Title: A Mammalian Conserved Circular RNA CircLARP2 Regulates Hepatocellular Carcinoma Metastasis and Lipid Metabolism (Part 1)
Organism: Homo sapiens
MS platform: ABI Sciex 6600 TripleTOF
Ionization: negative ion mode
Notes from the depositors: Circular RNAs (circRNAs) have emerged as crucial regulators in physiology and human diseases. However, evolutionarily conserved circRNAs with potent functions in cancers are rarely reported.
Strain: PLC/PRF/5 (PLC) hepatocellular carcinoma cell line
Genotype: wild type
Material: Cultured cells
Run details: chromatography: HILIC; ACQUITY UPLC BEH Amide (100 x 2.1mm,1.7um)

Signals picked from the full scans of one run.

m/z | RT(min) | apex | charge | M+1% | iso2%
872.7008 | 13.03 | 4.7e5 | - | - | -
1086.7313 | 13.03 | 4.3e5 | 1 | 69 | -
622.5798 | 13.03 | 2.8e5 | 1 | 48 | -
1736.3485 | 13.03 | 2.5e5 | - | - | -
938.6903 | 13.03 | 2.4e5 | - | - | -
650.6117 | 13.03 | 2.3e5 | 1 | 48 | -
746.4980 | 13.03 | 2.3e5 | - | - | -
703.6028 | 13.03 | 2.1e5 | - | - | -
817.6187 | 13.03 | 1.3e5 | - | - | -
1585.2689 | 13.03 | 1.2e5 | - | - | -
1562.9329 | 13.03 | 1.1e5 | 1 | 124 | -
934.5795 | 13.03 | 1.0e5 | - | - | -
377.2739 | 13.03 | 1.0e5 | - | - | -
1494.9462 | 13.05 | 1.3e6 | 1 | 94 | 42
628.5461 | 13.05 | 1.1e6 | 1 | 40 | 33
778.5688 | 13.05 | 5.2e5 | 1 | 54 | -
938.6355 | 13.05 | 3.1e5 | - | - | -
876.6563 | 13.05 | 2.0e5 | - | - | -
897.6902 | 13.05 | 1.6e5 | - | - | -
221.1549 | 13.05 | 1.4e5 | - | - | -
1052.6228 | 13.05 | 1.3e5 | - | - | -
777.5512 | 13.05 | 1.3e5 | - | - | -
706.5632 | 13.06 | 6.3e5 | 1 | 32 | -
652.5904 | 13.06 | 4.2e5 | 1 | 40 | -
325.1852 | 13.06 | 1.5e5 | - | - | -
728.6416 | 13.06 | 1.0e5 | - | - | -
527.4486 | 13.08 | 1.4e6 | 1 | 40 | -
1664.3528 | 13.08 | 1.4e6 | 1 | 127 | 70
898.7015 | 13.08 | 1.3e6 | 1 | 61 | 19
990.6519 | 13.08 | 8.5e5 | 1 | 56 | 18
968.6536 | 13.08 | 7.5e5 | 1 | 73 | 29
1409.8930 | 13.08 | 6.3e5 | 1 | 85 | 32
893.6861 | 13.08 | 5.9e5 | 1 | 44 | 20
1618.3476 | 13.08 | 5.1e5 | 1 | 114 | 54
946.7260 | 13.08 | 4.3e5 | 1 | 75 | -
1582.2662 | 13.08 | 4.3e5 | 1 | 91 | 45
984.6349 | 13.08 | 3.9e5 | 1 | 72 | -
1732.3414 | 13.08 | 3.9e5 | 1 | 156 | 80
953.5935 | 13.08 | 3.4e5 | 1 | 45 | -
936.5821 | 13.08 | 3.3e5 | - | - | -
752.5529 | 13.08 | 3.3e5 | 1 | 68 | -
1608.2795 | 13.08 | 2.5e5 | 1 | 86 | -
916.6074 | 13.08 | 2.5e5 | 1 | 79 | -
1737.3535 | 13.08 | 2.0e5 | - | - | -
1658.3055 | 13.08 | 1.8e5 | 1 | 97 | -
1058.6374 | 13.08 | 1.5e5 | - | - | -
1363.8868 | 13.08 | 1.5e5 | - | - | -
677.5867 | 13.08 | 1.4e5 | - | - | -
996.6721 | 13.08 | 1.3e5 | - | - | -
842.5869 | 13.08 | 1.3e5 | - | - | -
647.6164 | 13.10 | 2.5e5 | - | - | -
1060.7153 | 13.10 | 1.4e5 | - | - | -
1552.2503 | 13.10 | 1.3e5 | - | - | -
1593.3348 | 13.12 | 3.6e5 | - | - | -
1500.2822 | 13.12 | 2.3e5 | - | - | -
1556.2523 | 13.12 | 1.3e5 | 1 | 132 | -
1638.3370 | 13.13 | 6.0e5 | 1 | 116 | 65
1291.8664 | 13.13 | 4.0e5 | 1 | 100 | 37
1405.8598 | 13.13 | 2.8e5 | - | - | -
1711.3399 | 13.13 | 2.1e5 | - | - | -
1706.3245 | 13.13 | 2.1e5 | 1 | 121 | -
829.1120 | 13.13 | 1.8e5 | - | - | -
1674.3841 | 13.13 | 1.8e5 | - | - | -
850.6686 | 13.13 | 1.4e5 | - | - | -
673.4832 | 13.13 | 1.4e5 | - | - | -
390.3757 | 13.13 | 1.3e5 | - | - | -
1633.2850 | 13.13 | 1.3e5 | - | - | -
232.9320 | 13.13 | 1.2e5 | - | - | -
762.5684 | 13.13 | 1.1e5 | - | - | -
734.6334 | 13.15 | 8.6e5 | 1 | 53 | 13
1643.3545 | 13.15 | 5.2e5 | 1 | 99 | 52
729.6174 | 13.15 | 4.2e5 | 1 | 39 | -
772.5136 | 13.15 | 4.1e5 | 1 | 45 | -
806.6128 | 13.15 | 4.0e5 | 1 | 56 | -
1336.2140 | 13.15 | 3.3e5 | - | - | -
744.5897 | 13.15 | 3.0e5 | - | - | -
958.6200 | 13.15 | 2.6e5 | 1 | 50 | -
989.6536 | 13.15 | 2.5e5 | - | - | -
867.6702 | 13.15 | 2.3e5 | - | - | -
814.6809 | 13.15 | 1.6e5 | - | - | -
491.3612 | 13.15 | 1.3e5 | - | - | -
621.6027 | 13.15 | 1.3e5 | - | - | -
220.1470 | 13.15 | 1.3e5 | - | - | -
245.9841 | 13.15 | 1.2e5 | - | - | -
1468.8426 | 13.15 | 1.2e5 | - | - | -
774.5489 | 13.15 | 1.2e5 | - | - | -
217.8080 | 13.15 | 1.1e5 | - | - | -
964.6359 | 13.17 | 4.6e5 | 1 | 77 | -
792.5933 | 13.17 | 3.2e5 | 1 | 64 | -
942.6388 | 13.17 | 3.1e5 | 1 | 72 | -
1373.8478 | 13.17 | 3.0e5 | 1 | 72 | 66
1612.3206 | 13.17 | 2.9e5 | 1 | 130 | 73
890.5921 | 13.17 | 2.5e5 | 1 | 75 | -
828.2274 | 13.17 | 2.2e5 | - | - | -
1475.2690 | 13.17 | 2.2e5 | - | - | -
690.2778 | 13.17 | 2.1e5 | - | - | -
1617.3342 | 13.17 | 1.8e5 | - | - | -
1566.3161 | 13.17 | 1.6e5 | - | - | -
1384.9828 | 13.17 | 1.3e5 | - | - | -
732.6140 | 13.17 | 1.1e5 | - | - | -
773.6556 | 13.18 | 1.1e6 | 1 | 52 | 15
984.7387 | 13.18 | 7.5e5 | 1 | 58 | 31
1098.7323 | 13.18 | 2.5e5 | 1 | 81 | -
654.6068 | 13.18 | 1.8e5 | - | - | -
831.5978 | 13.18 | 1.7e5 | - | - | -
726.5480 | 13.18 | 1.2e5 | - | - | -
701.5351 | 13.18 | 1.0e5 | - | - | -
920.6788 | 13.20 | 1.3e6 | 1 | 67 | -
880.6915 | 13.20 | 5.2e5 | 1 | 55 | -
1406.8619 | 13.20 | 2.0e5 | - | - | -
700.6125 | 13.20 | 1.5e5 | - | - | -
886.6162 | 13.20 | 1.3e5 | - | - | -
901.6704 | 13.22 | 1.1e6 | 1 | 43 | 12
732.5790 | 13.22 | 8.7e5 | 1 | 39 | -
656.5603 | 13.22 | 5.4e5 | 1 | 37 | -
670.6014 | 13.22 | 3.3e5 | 1 | 42 | -
1140.7045 | 13.22 | 3.3e5 | 1 | 51 | -
779.5710 | 13.22 | 2.5e5 | - | - | -
703.6023 | 13.22 | 1.9e5 | - | - | -
709.6215 | 13.22 | 1.6e5 | - | - | -
988.6659 | 13.22 | 1.3e5 | - | - | -
823.6480 | 13.22 | 1.3e5 | - | - | -
746.4983 | 13.22 | 1.2e5 | - | - | -
763.5086 | 13.22 | 1.2e5 | - | - | -
1080.7288 | 13.22 | 1.1e5 | - | - | -
1072.7165 | 13.23 | 1.4e6 | 1 | 67 | 24
990.7518 | 13.23 | 4.8e5 | 1 | 48 | -
1026.7141 | 13.23 | 1.7e5 | 1 | 50 | -
789.6159 | 13.23 | 1.7e5 | - | - | -
1088.6871 | 13.23 | 1.4e5 | 1 | 91 | -
1021.7199 | 13.23 | 1.1e5 | - | - | -
892.6051 | 13.23 | 1.1e5 | - | - | -
1036.7556 | 13.25 | 1.4e6 | 1 | 60 | 22
811.6736 | 13.25 | 1.3e6 | 1 | 45 | 18
994.7021 | 13.25 | 2.9e5 | 1 | 62 | -
1104.7429 | 13.25 | 2.7e5 | 1 | 51 | -
1001.6532 | 13.25 | 1.8e5 | - | - | -
1134.6886 | 13.25 | 1.2e5 | - | - | -
1075.6576 | 13.25 | 1.0e5 | - | - | -
900.6735 | 13.27 | 1.1e6 | - | - | -
890.6671 | 13.27 | 7.9e5 | 1 | 57 | 19
1247.8402 | 13.27 | 6.1e5 | 1 | 66 | 24
1007.6702 | 13.27 | 3.4e5 | 1 | 74 | -
885.7104 | 13.27 | 2.3e5 | 1 | 58 | -
858.6276 | 13.27 | 2.0e5 | - | - | -
697.5441 | 13.27 | 1.2e5 | - | - | -
694.6011 | 13.27 | 1.1e5 | 1 | 62 | -
768.5941 | 13.29 | 1.3e6 | 1 | 54 | 13
912.6331 | 13.29 | 4.3e5 | - | - | -
1672.3693 | 13.29 | 2.3e5 | 1 | 107 | 68
1201.8362 | 13.29 | 2.1e5 | 1 | 99 | 33
1655.3548 | 13.29 | 2.1e5 | 1 | 113 | 53
836.5832 | 13.29 | 1.8e5 | 1 | 70 | -
1740.3536 | 13.29 | 1.2e5 | 1 | 88 | -
876.6627 | 13.29 | 1.2e5 | - | - | -
856.6315 | 13.29 | 1.1e5 | - | - | -
877.7056 | 13.30 | 6.1e5 | 1 | 44 | 20
874.6576 | 13.30 | 6.1e5 | - | - | -
903.6377 | 13.30 | 3.5e5 | 1 | 48 | 51
784.6252 | 13.30 | 2.9e5 | - | - | -
959.6597 | 13.30 | 2.5e5 | 1 | 54 | -
1782.3261 | 13.30 | 1.3e5 | 1 | 78 | -
997.6292 | 13.30 | 1.2e5 | 1 | 86 | -
676.5913 | 13.30 | 1.2e5 | - | - | -
1118.6306 | 13.30 | 1.0e5 | - | - | -
981.6545 | 13.32 | 1.4e6 | 1 | 56 | -
1646.3577 | 13.32 | 9.6e5 | 1 | 88 | 50
975.6373 | 13.32 | 7.0e5 | 1 | 55 | 18
835.6503 | 13.32 | 6.9e5 | 1 | 56 | 45
929.6422 | 13.32 | 2.3e5 | 1 | 83 | -
846.1233 | 13.32 | 1.9e5 | - | - | -
1645.3257 | 13.32 | 1.5e5 | - | - | -
1723.3410 | 13.32 | 1.1e5 | 1 | 116 | -
980.6193 | 13.32 | 1.0e5 | - | - | -
894.6619 | 13.34 | 5.3e5 | 1 | 54 | -
1714.3452 | 13.34 | 4.7e5 | 1 | 89 | 48
862.6686 | 13.34 | 4.2e5 | 1 | 52 | -
1049.6425 | 13.34 | 3.7e5 | 1 | 69 | 25
1168.7989 | 13.34 | 2.0e5 | 1 | 86 | -
990.6017 | 13.34 | 1.7e5 | 1 | 58 | -
971.6227 | 13.34 | 1.3e5 | - | - | -
1043.6253 | 13.36 | 3.6e5 | 1 | 54 | -
898.5970 | 13.36 | 2.0e5 | 1 | 56 | -
1111.6109 | 13.36 | 1.6e5 | 1 | 58 | -
1279.7824 | 13.36 | 1.1e5 | - | - | -
1357.7989 | 13.37 | 4.7e5 | 1 | 58 | 28
983.6603 | 13.37 | 2.6e5 | - | - | -
1243.8058 | 13.37 | 2.1e5 | 1 | 68 | 30
1305.7820 | 13.37 | 1.6e5 | 1 | 79 | -
1342.7893 | 13.37 | 1.5e5 | 1 | 75 | -
714.6295 | 13.37 | 1.5e5 | 1 | 62 | -
1238.8168 | 13.37 | 1.4e5 | 1 | 74 | -
378.9194 | 13.37 | 1.3e5 | - | - | -
1351.7818 | 13.37 | 1.2e5 | 1 | 88 | -
1117.6283 | 13.37 | 1.1e5 | - | - | -
1274.8007 | 13.39 | 6.9e5 | 1 | 75 | 29
1160.8074 | 13.39 | 5.4e5 | 1 | 76 | 25
1211.7953 | 13.39 | 4.7e5 | 1 | 66 | 57
716.6234 | 13.39 | 2.7e5 | - | - | -
310.9320 | 13.39 | 2.2e5 | - | - | -
